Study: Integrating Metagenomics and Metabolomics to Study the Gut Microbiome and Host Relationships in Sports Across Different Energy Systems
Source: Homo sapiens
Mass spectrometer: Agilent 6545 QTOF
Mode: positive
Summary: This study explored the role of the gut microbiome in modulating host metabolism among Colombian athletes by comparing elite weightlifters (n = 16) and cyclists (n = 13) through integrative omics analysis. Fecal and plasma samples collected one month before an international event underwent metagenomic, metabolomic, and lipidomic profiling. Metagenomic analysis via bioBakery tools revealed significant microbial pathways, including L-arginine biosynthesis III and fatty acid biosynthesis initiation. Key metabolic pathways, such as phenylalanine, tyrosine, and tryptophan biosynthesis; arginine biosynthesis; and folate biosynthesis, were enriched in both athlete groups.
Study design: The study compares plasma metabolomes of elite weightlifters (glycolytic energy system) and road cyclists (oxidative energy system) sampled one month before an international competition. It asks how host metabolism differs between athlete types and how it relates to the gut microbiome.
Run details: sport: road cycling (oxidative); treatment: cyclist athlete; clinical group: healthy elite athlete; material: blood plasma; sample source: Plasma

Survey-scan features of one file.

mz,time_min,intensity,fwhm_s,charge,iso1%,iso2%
1013.656,11.70,7.2e4,7,1,58,-
402.358,11.70,2.2e4,6,1,23,6
1002.657,11.70,2.1e4,6,2,138,-
595.259,11.70,1.2e4,9,1,61,17
756.488,11.70,1.0e4,7,-,-,-
518.323,11.72,1.3e5,9,1,28,-
1015.640,11.72,3.9e4,5,1,49,20
534.296,11.72,3.6e4,9,1,30,13
1044.585,11.72,2.1e4,8,1,65,-
1080.563,11.72,8.9e3,5,1,63,53
480.309,11.73,1.0e4,5,1,24,-
400.343,11.77,1.1e5,5,1,29,-
523.405,11.78,1.3e4,12,-,-,-
522.357,11.80,7.5e5,4,1,30,5
544.338,11.80,5.9e4,4,1,28,-
560.312,11.80,1.4e4,4,1,34,-
528.310,11.80,1.1e4,4,1,33,-
332.332,11.83,8.6e4,6,1,24,3
570.357,11.87,5.9e4,4,1,35,9
284.332,11.90,4.0e4,6,1,24,3
372.348,11.95,4.4e4,4,1,24,-
540.367,11.95,1.1e4,4,1,31,-
480.309,11.98,9.8e4,4,1,26,6
428.374,11.98,1.8e4,4,1,31,-
510.356,11.98,1.5e4,4,1,25,-
339.290,11.98,1.2e4,5,1,31,-
438.299,12.01,1.9e4,4,1,26,-
426.359,12.03,9.8e4,4,1,25,-
482.362,12.05,1.8e5,6,1,28,-
1003.709,12.05,3.4e4,5,1,49,20
504.345,12.05,1.8e4,5,1,34,-
523.361,12.06,1.1e6,5,1,21,3
1043.706,12.06,6.1e5,4,1,56,17
544.338,12.06,1.4e5,8,1,30,8
1065.687,12.06,6.7e4,4,1,60,-
104.107,12.06,5.9e4,6,1,10,-
184.074,12.06,5.5e4,6,1,7,-
560.312,12.06,3.6e4,6,1,30,15
1067.671,12.06,2.8e4,6,1,56,22
1054.689,12.06,2.0e4,4,2,115,-
1096.617,12.06,1.7e4,6,1,65,23
1070.160,12.06,1.2e4,4,2,148,-
621.274,12.06,1.1e4,7,1,45,13
795.011,12.06,1.1e4,5,2,80,-
1081.660,12.06,8.6e3,4,1,58,28
549.315,12.06,8.5e3,5,2,58,-
1001.694,12.08,2.6e4,4,1,54,-
480.346,12.10,2.4e5,4,1,27,-
502.328,12.11,1.1e4,5,1,19,-
399.251,12.20,2.0e4,5,1,15,-
548.372,12.21,9.9e3,4,1,34,-
233.190,12.23,2.0e4,5,1,17,-
524.362,12.23,1.2e4,5,-,-,-
572.372,12.25,3.6e4,5,1,32,5
510.357,12.26,1.0e5,5,1,26,5
326.379,12.39,1.2e5,5,1,26,2
508.377,12.41,7.5e4,5,1,31,-
510.357,12.43,1.9e5,5,1,25,5
532.338,12.43,1.9e4,5,1,28,-
548.372,12.46,6.4e4,5,1,33,7
506.361,12.48,8.8e3,6,1,35,-
270.316,12.53,9.6e3,7,1,18,-
223.064,12.56,2.3e4,5,1,20,14
281.052,12.56,9.7e3,5,1,24,-
225.043,12.56,9.6e3,5,-,-,-
243.174,12.58,1.5e4,5,-,-,-
762.560,12.59,1.5e4,7,1,46,15
149.023,12.63,2.2e5,5,1,9,1
121.028,12.63,2.7e4,5,-,-,-
718.532,12.63,2.1e4,5,1,35,10
129.018,12.63,2.0e4,5,-,-,-
185.081,12.63,1.8e4,5,-,-,-
383.204,12.63,1.1e4,6,1,23,-
361.223,12.63,9.1e3,5,1,25,-
782.572,12.64,5.7e5,5,1,48,28
758.571,12.64,3.0e5,5,1,46,-
786.602,12.64,1.4e5,4,1,44,19
760.585,12.64,1.2e5,5,1,40,11
810.601,12.64,2.8e4,6,1,54,-
768.590,12.64,2.7e4,4,1,46,27
794.607,12.64,2.5e4,6,1,49,-
756.555,12.64,2.0e4,4,1,45,-
766.575,12.64,2.0e4,6,1,46,-
703.576,12.64,1.8e4,5,1,47,-
732.555,12.64,1.7e4,5,1,43,19
806.574,12.64,1.7e4,10,-,-,-
812.616,12.64,1.5e4,6,1,53,25
494.362,12.64,1.3e4,5,1,30,-
742.576,12.64,1.3e4,6,1,44,-
785.651,12.64,1.1e4,4,-,-,-
787.664,12.64,9.0e3,7,1,49,-
772.587,12.64,8.9e3,6,1,42,29
744.589,12.64,8.6e3,5,1,36,-
834.602,12.64,8.5e3,5,1,53,-
674.506,12.66,2.1e4,6,1,40,11
630.480,12.69,2.5e4,6,1,45,10
363.311,12.71,9.0e3,6,1,21,-
586.453,12.72,2.8e4,5,1,33,7
542.427,12.76,2.8e4,5,1,32,6
118.086,12.76,1.2e4,68,-,-,-
498.401,12.79,2.9e4,5,1,24,5
454.375,12.82,1.9e4,6,1,32,-
393.322,12.82,1.0e4,6,1,25,-
430.390,12.84,1.0e5,5,1,29,5
482.325,12.84,1.3e4,4,1,26,-
349.296,12.84,9.6e3,5,1,35,-
341.306,12.84,8.6e3,5,1,22,-
410.349,12.84,8.5e3,6,1,30,-
854.584,12.87,1.1e4,7,1,49,18
428.375,12.89,5.3e4,5,1,30,-
810.558,12.91,2.2e4,7,1,42,13
524.374,12.92,1.1e6,5,1,33,6
546.354,12.92,1.0e5,5,1,31,6
562.328,12.92,2.4e4,5,1,30,11
125.000,12.92,1.0e4,5,-,-,-
184.074,12.94,1.2e5,5,1,5,-
360.363,12.94,3.0e4,6,1,29,-
766.532,12.94,2.9e4,8,1,43,16
1047.736,12.94,2.4e4,4,1,65,-
722.506,12.99,3.7e4,8,1,40,12
678.479,13.02,4.8e4,7,1,36,9
634.453,13.05,4.3e4,7,1,43,10
400.379,13.09,6.0e4,4,1,29,4
590.427,13.10,3.9e4,8,1,36,10
341.306,13.12,1.2e4,5,1,29,-
482.325,13.14,9.7e4,5,1,28,5
546.400,13.14,3.2e4,15,-,-,-
338.342,13.14,1.2e4,15,1,27,-
619.491,13.14,1.0e4,15,1,41,12
504.308,13.14,8.5e3,4,-,-,-
502.375,13.17,2.3e4,6,1,28,9
804.553,13.17,2.1e4,28,1,55,-
458.348,13.19,9.0e3,10,1,35,-
547.357,13.20,5.9e4,9,1,20,3
547.403,13.20,1.0e4,15,-,-,-
525.378,13.22,1.3e6,6,1,24,3
1047.739,13.22,1.1e6,5,1,62,20
1069.719,13.22,8.7e4,5,1,59,22
184.073,13.22,6.6e4,6,1,7,-
104.107,13.22,5.9e4,6,1,6,-
526.425,13.22,3.3e4,7,-,-,-
506.361,13.22,2.1e4,6,1,34,6
1058.720,13.22,1.9e4,5,2,122,-
814.013,13.22,1.3e4,5,2,94,-
1074.194,13.22,1.2e4,4,2,157,-
1085.692,13.22,1.1e4,5,1,60,49
524.383,13.24,1.5e6,4,-,-,-
524.492,13.24,2.8e5,4,-,-,-
552.331,13.24,1.8e4,5,2,59,-
546.354,13.25,2.0e5,9,-,-,-
562.328,13.25,4.6e4,8,1,28,-
626.297,13.25,9.3e3,8,1,37,50
257.191,13.30,1.9e4,5,1,17,-
550.388,13.52,5.0e4,6,1,31,5
185.118,13.52,4.4e4,5,1,15,-
139.112,13.52,3.3e4,5,1,12,-
121.101,13.52,1.4e4,5,-,-,-
309.204,13.52,1.1e4,9,-,-,-
111.117,13.60,2.9e4,5,1,10,-
466.330,13.60,2.1e4,4,1,30,-
69.070,13.60,1.2e4,5,-,-,-
510.393,13.68,4.6e4,5,1,37,-
508.377,13.70,3.0e4,6,1,26,-
512.414,13.70,9.0e3,6,1,29,-
521.421,13.71,1.0e4,5,1,34,-
336.326,13.75,1.3e4,7,1,25,-
363.311,13.78,9.0e3,5,-,-,-
804.553,13.88,2.9e4,48,-,-,-
507.273,13.88,8.8e3,5,-,-,-
485.290,13.90,2.0e4,6,1,32,-
75.946,13.91,1.0e4,122,-,-,-
782.629,13.96,3.6e4,11,-,-,-
780.554,13.96,1.8e4,48,-,-,-
805.556,13.96,1.4e4,48,-,-,-
619.492,13.98,1.3e4,25,-,-,-
509.382,14.01,8.7e3,4,-,-,-
538.388,14.04,2.0e4,6,1,26,-
485.293,14.06,1.4e6,5,1,47,9
133.102,14.06,4.1e5,4,1,11,-
502.318,14.06,4.0e5,4,1,31,6
507.273,14.06,3.4e5,6,1,31,6
986.600,14.06,2.5e5,4,1,62,22
189.113,14.06,2.5e5,4,1,10,1
523.247,14.06,2.3e5,6,1,31,11
337.202,14.06,2.0e5,4,1,21,4
149.096,14.06,2.0e5,4,1,11,-
171.102,14.06,1.6e5,4,1,11,-
991.556,14.06,1.4e5,4,1,63,23
127.076,14.06,6.2e4,4,1,8,-
104.062,14.06,4.9e4,4,-,-,-
153.091,14.06,4.8e4,5,1,10,-
1007.529,14.06,4.5e4,4,1,67,27
351.181,14.06,3.7e4,4,1,18,-
111.081,14.06,3.7e4,4,-,-,-
530.349,14.06,3.7e4,6,1,38,7
319.191,14.06,3.0e4,4,1,21,-
85.065,14.06,2.7e4,4,-,-,-
105.070,14.06,2.5e4,4,1,8,-
467.280,14.06,2.1e4,4,1,31,-
516.333,14.06,2.1e4,6,1,41,7
147.081,14.06,1.9e4,4,-,-,-
586.375,14.06,1.6e4,4,1,39,-
118.086,14.06,1.5e4,16,-,-,-
103.054,14.06,1.3e4,5,-,-,-
129.091,14.06,1.3e4,4,-,-,-
487.339,14.06,1.3e4,5,1,11,-
125.096,14.06,1.2e4,5,-,-,-
109.065,14.06,1.1e4,5,-,-,-
107.086,14.06,1.1e4,4,-,-,-
169.086,14.06,9.8e3,4,-,-,-
77.039,14.06,8.7e3,5,-,-,-
340.394,14.08,1.5e4,6,1,27,-
281.051,14.11,8.7e3,4,-,-,-
481.351,14.14,1.1e4,5,1,29,-
281.248,14.14,9.4e3,6,-,-,-
223.064,14.21,1.3e4,6,-,-,-
297.082,14.21,8.6e3,5,1,34,-
352.322,14.23,1.3e4,7,1,25,-
507.366,14.29,9.6e3,5,1,32,-
427.303,14.31,1.3e4,5,1,26,-
489.356,14.42,9.8e3,6,1,35,-
149.023,14.46,4.2e4,6,1,9,-
398.233,14.46,3.2e4,5,1,27,-
509.382,14.51,2.5e4,5,1,32,-
256.264,14.52,1.3e4,4,-,-,-
758.626,14.59,2.8e4,14,-,-,-
311.165,14.67,1.8e4,5,1,29,-
572.454,14.67,1.6e4,5,1,55,24
697.527,14.72,1.3e4,25,1,44,13
675.545,14.74,8.8e4,33,1,41,-
540.412,14.79,8.8e3,5,1,44,-
313.275,14.80,1.4e4,5,-,-,-
310.311,14.80,8.9e3,5,-,-,-
98.961,14.82,1.4e4,139,-,-,-
509.382,14.85,9.6e3,5,1,44,-
496.385,14.87,1.1e4,5,1,26,-
282.280,14.89,1.2e4,5,-,-,-
368.426,14.90,9.1e4,8,1,27,4
552.404,14.90,3.4e4,6,1,35,6
269.227,14.90,1.4e4,4,-,-,-
786.656,14.95,2.5e4,16,-,-,-
452.359,14.95,9.5e3,5,1,30,-
787.662,15.05,1.3e4,23,-,-,-
313.275,15.08,5.9e4,4,1,21,-
239.238,15.08,2.7e4,4,1,20,-
353.267,15.08,1.7e4,4,1,24,-
691.532,15.08,1.7e4,4,-,-,-
257.248,15.08,1.5e4,4,-,-,-
109.101,15.08,1.4e4,6,-,-,-
95.086,15.08,1.1e4,6,-,-,-
331.285,15.08,8.6e3,5,-,-,-
376.320,15.10,1.1e4,4,-,-,-
619.492,15.12,1.4e4,12,1,35,14
782.572,15.13,5.2e5,113,1,45,-
804.553,15.13,9.9e4,6,1,49,-
756.555,15.13,7.4e4,64,1,45,-
732.555,15.13,7.2e4,99,1,45,23
758.627,15.13,4.1e4,43,-,-,-
754.539,15.13,2.7e4,11,1,44,-
778.538,15.13,1.9e4,7,1,44,-
337.168,15.13,1.8e4,4,1,18,31
790.574,15.13,1.5e4,15,1,50,-
816.590,15.13,1.3e4,12,1,60,-
764.560,15.13,1.1e4,25,1,57,-
820.527,15.13,1.1e4,24,1,56,-
281.248,15.13,8.8e3,10,1,29,-
808.585,15.15,2.5e5,129,1,48,-
830.569,15.15,5.2e4,12,1,52,-
786.658,15.15,3.1e4,10,-,-,-
537.414,15.17,9.7e3,5,1,29,-
757.620,15.17,8.5e3,131,-,-,-
336.327,15.20,1.1e4,11,-,-,-
825.484,15.32,8.7e3,48,1,60,31
703.636,15.38,6.4e4,56,1,49,-
703.577,15.41,6.9e5,48,1,42,-
512.468,15.41,1.1e4,4,1,37,-
538.484,15.43,1.2e4,5,1,38,-
741.532,15.45,9.8e3,49,-,-,-
701.562,15.48,4.1e5,27,1,42,-
723.543,15.48,3.3e4,27,1,49,-
705.583,15.50,6.6e4,50,1,21,-
184.074,15.51,5.0e4,84,-,-,-
371.102,15.51,2.5e4,4,1,29,21
391.344,15.51,9.6e3,5,-,-,-
223.064,15.51,9.5e3,11,-,-,-
538.424,15.53,8.8e3,12,-,-,-
732.608,15.60,1.6e4,83,-,-,-
807.634,15.65,3.9e4,16,-,-,-
806.572,15.70,6.7e5,61,1,50,-
806.635,15.73,6.3e4,61,-,-,-
731.606,15.74,2.4e4,99,-,-,-
469.390,15.81,4.5e4,5,1,28,-
433.368,15.81,1.3e4,4,-,-,-
491.371,15.81,1.2e4,5,1,35,-
521.421,15.88,3.9e4,9,1,40,9
813.620,15.88,3.0e4,166,-,-,-
422.304,15.88,1.1e4,10,1,33,-
810.602,15.89,2.7e5,128,1,48,-
807.634,15.89,3.7e4,7,-,-,-
561.414,15.89,1.7e4,9,1,42,-
797.623,15.89,1.2e4,114,-,-,-
503.410,15.89,1.1e4,7,1,35,16
828.554,15.91,1.2e5,6,1,51,-
801.554,15.91,9.7e4,7,1,53,16
725.558,15.91,7.5e4,6,1,42,-
834.602,15.91,5.6e4,106,1,49,-
219.175,15.91,3.4e4,8,1,19,-
844.527,15.91,1.3e4,42,1,57,-
820.587,15.91,1.2e4,35,1,63,-
856.585,15.91,1.1e4,13,-,-,-
419.316,15.91,1.0e4,48,-,-,-
313.167,15.91,9.3e3,4,-,-,-
406.330,15.93,6.6e4,9,1,27,-
820.618,15.93,9.5e3,57,-,-,-
338.343,15.94,5.7e5,9,1,24,3
321.316,15.94,1.6e4,9,1,27,-
384.348,15.94,1.5e4,8,1,27,-
339.382,15.94,1.2e4,10,-,-,-
563.430,15.99,3.1e4,4,1,34,-
281.248,15.99,2.1e4,5,-,-,-
474.315,15.99,1.1e4,4,-,-,-
814.688,16.01,1.1e4,202,-,-,-
540.500,16.01,9.8e3,5,1,39,-
811.667,16.07,3.0e4,144,-,-,-
469.389,16.09,9.9e3,6,1,32,-
792.591,16.11,2.7e4,209,1,52,-
577.483,16.11,1.8e4,6,1,34,-
824.557,16.11,8.5e3,74,1,64,41
780.554,16.12,5.3e5,6,1,45,-
832.586,16.12,7.6e4,33,1,52,-
796.527,16.12,5.1e4,22,1,48,-
744.556,16.12,3.6e4,63,1,48,-
796.617,16.12,2.6e4,115,-,-,-
766.537,16.12,1.4e4,5,1,42,-
828.607,16.12,1.2e4,19,1,46,-
772.619,16.12,1.1e4,83,-,-,-
727.574,16.12,1.1e4,41,1,41,-
822.542,16.12,9.6e3,40,1,66,-
339.183,16.12,9.4e3,4,-,-,-
759.576,16.14,1.0e6,100,-,-,-
812.615,16.14,7.6e4,163,-,-,-
760.648,16.14,7.1e4,132,-,-,-
784.646,16.14,4.6e4,47,-,-,-
796.586,16.14,2.4e4,34,1,48,-
812.670,16.14,1.8e4,157,-,-,-
746.604,16.14,1.2e4,144,-,-,-
696.652,16.22,1.3e4,19,1,52,14
785.590,16.24,1.9e5,151,-,-,-
281.248,16.24,2.7e4,4,-,-,-
563.429,16.24,2.0e4,5,1,34,-
785.650,16.26,3.1e4,157,-,-,-
813.684,16.26,2.2e4,193,-,-,-
310.311,16.26,1.5e4,5,1,31,-
820.617,16.26,9.2e3,106,-,-,-
758.575,16.27,1.5e6,132,-,-,-
518.370,16.27,1.6e4,4,1,34,-
381.301,16.27,1.2e4,4,-,-,-
601.441,16.29,1.1e4,5,2,49,-
579.427,16.34,1.5e4,5,2,57,-
760.586,16.36,6.8e5,133,-,-,-
759.641,16.36,9.3e4,126,-,-,-
731.543,16.37,2.1e4,46,-,-,-
557.414,16.39,1.4e4,7,2,69,-
730.540,16.42,4.8e4,44,-,-,-
535.401,16.44,1.4e4,5,2,43,-
494.567,16.47,1.3e4,5,1,38,-
806.632,16.49,4.3e4,13,-,-,-
647.514,16.49,1.2e4,12,1,42,-
762.593,16.50,5.7e4,145,-,-,-
336.327,16.50,1.4e4,5,1,29,-
615.460,16.52,2.6e4,7,1,41,-
610.505,16.52,1.8e4,9,1,53,15
774.599,16.52,9.9e3,147,-,-,-
341.306,16.52,9.1e3,4,-,-,-
640.589,16.55,4.3e4,6,1,42,9
340.358,16.55,1.2e4,8,1,26,-
761.590,16.57,2.4e5,139,-,-,-
772.588,16.57,2.9e4,150,1,50,-
763.596,16.57,1.2e4,144,-,-,-
772.620,16.57,1.1e4,19,1,56,-
563.429,16.59,1.0e4,8,-,-,-
666.605,16.60,1.4e4,8,1,48,-
484.343,16.60,1.1e4,4,1,34,-
628.195,16.62,1.7e4,4,1,64,46
416.353,16.62,1.4e4,5,1,34,-
610.578,16.62,1.0e4,6,1,50,-
531.410,16.64,2.0e4,12,1,41,13
684.204,16.64,1.1e4,45,-,-,-
366.374,16.67,1.5e4,8,1,33,-
832.632,16.67,1.3e4,7,1,50,-
730.595,16.69,3.6e4,39,-,-,-
797.625,16.69,1.0e4,18,-,-,-
788.613,16.72,8.6e4,175,1,30,-
729.592,16.73,6.8e4,47,-,-,-
837.620,16.73,9.1e3,196,-,-,-
685.204,16.75,8.7e3,43,-,-,-
746.569,16.77,1.0e4,75,-,-,-
758.685,16.80,2.0e4,10,-,-,-
700.558,16.80,1.3e4,5,-,-,-
568.429,16.82,4.2e4,4,1,48,11
